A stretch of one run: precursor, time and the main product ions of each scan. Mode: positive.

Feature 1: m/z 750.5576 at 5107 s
x = [292.301, 361.317, 364.345, 387.379, 390.354, 451.465, 472.485, 479.569, 609.786, 626.721, 636.450, 652.721, 663.696, 665.925, 677.539, 690.547, 692.673, 693.924, 707.430, 715.668, 732.635, 733.687]
rel = [10, 29, 36, 14, 100, 12, 9, 9, 9, 10, 9, 26, 13, 9, 9, 12, 14, 14, 9, 14, 52, 11]

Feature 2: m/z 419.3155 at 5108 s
x = [98.951, 149.024, 198.218, 267.075, 294.702, 335.829, 360.839]
rel = [2, 31, 3, 2, 2, 4, 100]

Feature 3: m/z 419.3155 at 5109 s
x = [85.117, 99.048, 133.013, 149.015, 155.040, 261.037, 265.233, 275.129, 279.244, 288.179, 289.222, 293.139, 305.212, 307.343, 360.996, 361.919, 363.207, 378.298, 383.311, 401.295, 402.329]
rel = [23, 6, 2, 29, 3, 20, 3, 100, 8, 3, 16, 25, 2, 7, 6, 2, 3, 6, 4, 11, 11]

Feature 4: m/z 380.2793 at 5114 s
x = [108.053, 123.025, 137.061, 156.043, 209.135, 244.260, 245.183, 267.253, 281.225, 282.334, 284.075, 293.160, 294.986, 318.909, 321.319, 322.204, 334.297, 344.931, 362.220, 363.272, 364.073, 371.252]
rel = [32, 7, 15, 10, 9, 9, 13, 15, 8, 8, 18, 9, 45, 10, 40, 15, 18, 26, 100, 75, 8, 17]

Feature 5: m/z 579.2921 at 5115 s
x = [239.223, 301.117, 562.629]
rel = [2, 100, 16]

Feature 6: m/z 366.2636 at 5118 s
x = [98.072, 197.060, 231.763, 243.904, 321.297]
rel = [6, 100, 5, 7, 10]

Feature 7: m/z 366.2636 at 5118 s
x = [95.134, 101.129, 142.085, 151.113, 161.953, 168.951, 178.059, 197.199, 210.119, 279.204, 281.064, 282.094, 291.200, 296.298, 307.306, 309.061, 310.341, 322.396, 324.258, 348.318, 349.303, 350.394]
rel = [8, 9, 7, 7, 29, 8, 16, 23, 11, 24, 13, 12, 11, 15, 37, 98, 28, 43, 14, 78, 100, 29]

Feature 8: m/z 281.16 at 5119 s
x = [95.085, 149.024, 150.027, 151.029, 182.176, 281.157]
rel = [13, 77, 94, 100, 10, 24]

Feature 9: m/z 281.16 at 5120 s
x = [149.085, 150.133, 151.091, 168.019, 205.098, 206.115, 207.105, 263.206, 264.298]
rel = [7, 10, 12, 2, 23, 39, 100, 10, 6]

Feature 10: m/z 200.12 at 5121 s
x = [57.003, 59.000, 98.137, 111.976, 115.105, 137.012, 140.144, 146.041, 156.034, 158.041, 159.001, 160.042, 182.185, 183.115]
rel = [13, 6, 23, 11, 10, 16, 100, 13, 17, 12, 33, 40, 15, 86]

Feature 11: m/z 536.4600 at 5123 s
x = [149.045, 221.085, 281.051, 299.062, 302.909, 304.905, 320.920, 322.913, 341.015, 358.844, 359.027, 374.842, 392.852, 415.036, 417.857, 418.858, 433.851, 434.859, 451.862, 476.870, 477.872, 503.107]
rel = [10, 3, 22, 20, 10, 7, 15, 7, 3, 8, 3, 4, 4, 15, 44, 6, 7, 9, 12, 100, 19, 2]

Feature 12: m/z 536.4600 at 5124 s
x = [281.074, 282.153, 299.009, 368.270, 415.178, 417.991, 450.545, 475.966, 477.044, 478.067, 494.968, 496.220, 501.078, 503.207, 504.111, 519.037, 520.077, 527.805]
rel = [17, 4, 4, 2, 3, 4, 4, 11, 5, 6, 3, 3, 3, 34, 7, 100, 31, 4]

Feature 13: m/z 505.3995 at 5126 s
x = [198.904, 203.178, 337.210, 376.451, 381.402, 390.678, 403.326, 408.338, 415.190, 417.360, 420.987, 439.701, 445.268, 446.147, 447.348, 448.187, 470.506, 476.545, 486.183, 487.469, 488.593, 497.086]
rel = [12, 9, 20, 13, 15, 27, 8, 29, 13, 10, 11, 9, 12, 10, 38, 10, 18, 27, 10, 100, 55, 57]

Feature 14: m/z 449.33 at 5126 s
x = [99.138, 101.134, 141.128, 142.173, 149.077, 150.037, 151.026, 183.214, 288.349, 289.242, 290.150, 291.210, 307.233, 308.188, 309.255, 371.159, 391.284, 393.167, 413.186, 431.397, 432.341, 433.133]
rel = [29, 4, 100, 93, 11, 4, 7, 5, 4, 33, 89, 85, 9, 40, 55, 3, 16, 5, 5, 10, 4, 3]

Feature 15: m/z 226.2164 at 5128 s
x = [57.997, 72.077, 112.121, 123.150, 127.144, 137.157, 164.193, 165.031, 166.164, 167.194, 183.037, 184.214, 185.025, 186.118, 191.203, 193.813, 198.207, 208.190, 209.193]
rel = [19, 23, 7, 14, 7, 4, 46, 3, 76, 51, 2, 12, 16, 26, 4, 5, 10, 100, 15]

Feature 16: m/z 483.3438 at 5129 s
x = [171.221, 213.261, 227.247, 297.275, 311.259, 315.318, 329.029, 343.266, 357.158, 369.210, 391.354, 398.796, 423.217, 424.668, 425.473, 426.401, 447.674, 452.866, 465.417, 466.492, 467.702, 475.275]
rel = [13, 12, 21, 47, 9, 30, 59, 26, 11, 8, 9, 9, 34, 15, 19, 14, 14, 9, 100, 96, 20, 39]

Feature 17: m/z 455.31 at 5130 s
x = [139.043, 165.133, 199.056, 211.266, 252.100, 255.049, 282.288, 289.260, 299.253, 300.366, 301.361, 313.158, 329.323, 341.243, 371.234, 395.350, 397.313, 399.197, 411.250, 412.844, 437.354, 438.291]
rel = [22, 22, 24, 21, 19, 16, 37, 29, 18, 63, 50, 42, 46, 58, 77, 63, 82, 37, 23, 31, 95, 100]

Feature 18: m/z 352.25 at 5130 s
x = [140.017, 145.180, 185.918, 270.244, 294.161]
rel = [50, 59, 50, 100, 55]

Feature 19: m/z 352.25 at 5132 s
x = [99.088, 144.906, 149.168, 158.932, 165.116, 185.204, 204.249, 234.131, 239.299, 251.192, 253.112, 267.019, 280.316, 281.345, 289.327, 292.365, 293.189, 328.814, 334.190]
rel = [46, 11, 18, 42, 19, 20, 80, 20, 15, 18, 52, 28, 19, 72, 19, 23, 100, 43, 19]

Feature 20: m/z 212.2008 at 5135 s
x = [58.036, 74.091, 99.109, 100.130, 100.908, 118.019, 136.094, 138.150, 141.123, 148.837, 150.171, 152.117, 153.176, 155.080, 166.217, 168.148, 170.169, 171.072, 172.109, 184.033, 194.247, 195.173]
rel = [43, 3, 3, 18, 5, 3, 9, 15, 100, 8, 9, 41, 5, 22, 10, 11, 23, 2, 4, 8, 41, 23]

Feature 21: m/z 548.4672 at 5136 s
x = [254.312, 265.329, 294.799, 306.306, 331.346, 338.256, 346.109, 380.338, 408.233, 411.211, 417.467, 418.361, 422.338, 436.283, 463.151, 475.401, 490.419, 493.514, 502.426, 530.547, 531.401, 532.249]
rel = [8, 13, 7, 9, 9, 9, 6, 10, 10, 9, 10, 11, 9, 6, 15, 33, 18, 9, 9, 83, 100, 6]

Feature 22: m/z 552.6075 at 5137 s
x = [270.293, 296.370, 496.338, 534.682, 535.772]
rel = [8, 78, 8, 100, 61]

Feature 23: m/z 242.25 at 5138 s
x = [101.097, 143.092, 156.145, 181.918, 182.996, 197.232, 198.116, 200.103, 206.265, 207.223, 208.192, 224.095, 225.137, 226.092]
rel = [55, 66, 5, 100, 24, 5, 9, 8, 3, 16, 4, 9, 15, 3]

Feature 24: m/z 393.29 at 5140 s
x = [113.116, 149.084, 149.979, 151.057, 155.081, 167.014, 168.082, 168.999, 219.095, 263.254, 267.255, 279.223, 280.188, 281.182, 294.360, 295.207, 333.215, 334.384, 335.195, 375.311, 376.266, 384.718]
rel = [24, 100, 56, 61, 11, 20, 14, 15, 6, 9, 6, 13, 58, 76, 6, 5, 8, 7, 7, 38, 77, 6]

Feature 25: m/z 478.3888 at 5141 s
x = [102.127, 139.157, 149.013, 167.994, 254.299, 259.711, 263.901, 284.732, 304.905, 322.915, 360.839, 389.241, 418.856, 419.853, 460.230]
rel = [6, 3, 4, 19, 3, 3, 13, 3, 21, 28, 37, 3, 9, 100, 4]

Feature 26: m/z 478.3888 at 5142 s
x = [123.113, 133.170, 198.004, 264.152, 291.122, 321.675, 327.390, 342.063, 393.838, 415.293, 418.348, 419.033, 420.218, 421.010, 434.185, 436.081, 437.041, 446.189, 460.331, 461.336, 462.503, 469.346]
rel = [12, 10, 9, 15, 21, 17, 9, 11, 22, 11, 20, 9, 47, 19, 16, 19, 29, 22, 100, 53, 12, 26]

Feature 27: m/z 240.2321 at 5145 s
x = [55.075, 69.081, 107.093, 133.123, 138.139, 139.100, 143.022, 154.190, 178.852, 180.167, 181.137, 182.168, 195.118, 197.189, 198.113, 199.117, 203.839, 223.256]
rel = [5, 8, 5, 6, 9, 3, 23, 39, 17, 77, 84, 100, 20, 16, 7, 11, 4, 48]

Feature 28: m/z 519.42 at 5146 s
x = [139.087, 187.172, 263.251, 277.282, 283.248, 358.169, 393.479, 405.354, 407.135, 455.464, 459.263, 461.291, 461.945, 477.179, 483.547, 484.510, 492.525, 501.534, 502.295, 503.349, 509.161, 510.120]
rel = [10, 7, 8, 7, 9, 14, 8, 9, 9, 12, 26, 35, 11, 7, 13, 14, 16, 100, 39, 9, 19, 20]

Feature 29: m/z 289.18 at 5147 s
x = [105.082, 106.126, 107.136, 121.056, 133.165, 145.086, 165.185, 168.114, 171.185, 189.242, 195.088, 199.116, 203.082, 229.114, 230.109, 231.123, 231.932, 247.065, 248.146, 271.311, 272.188, 273.182]
rel = [5, 76, 35, 4, 4, 4, 9, 4, 8, 10, 4, 4, 7, 100, 23, 4, 6, 9, 18, 36, 25, 15]

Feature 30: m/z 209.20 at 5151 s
x = [139.153, 149.045, 167.008, 167.842, 190.951]
rel = [4, 100, 49, 3, 74]

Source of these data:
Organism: Homo sapiens
Instrument: LTQ Orbitrap Velos
Time: 36 h
Method: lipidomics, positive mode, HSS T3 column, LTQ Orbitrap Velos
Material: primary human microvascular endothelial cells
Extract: MPLEx chloroform phase (lipids)
Treatment: mock infection
Study: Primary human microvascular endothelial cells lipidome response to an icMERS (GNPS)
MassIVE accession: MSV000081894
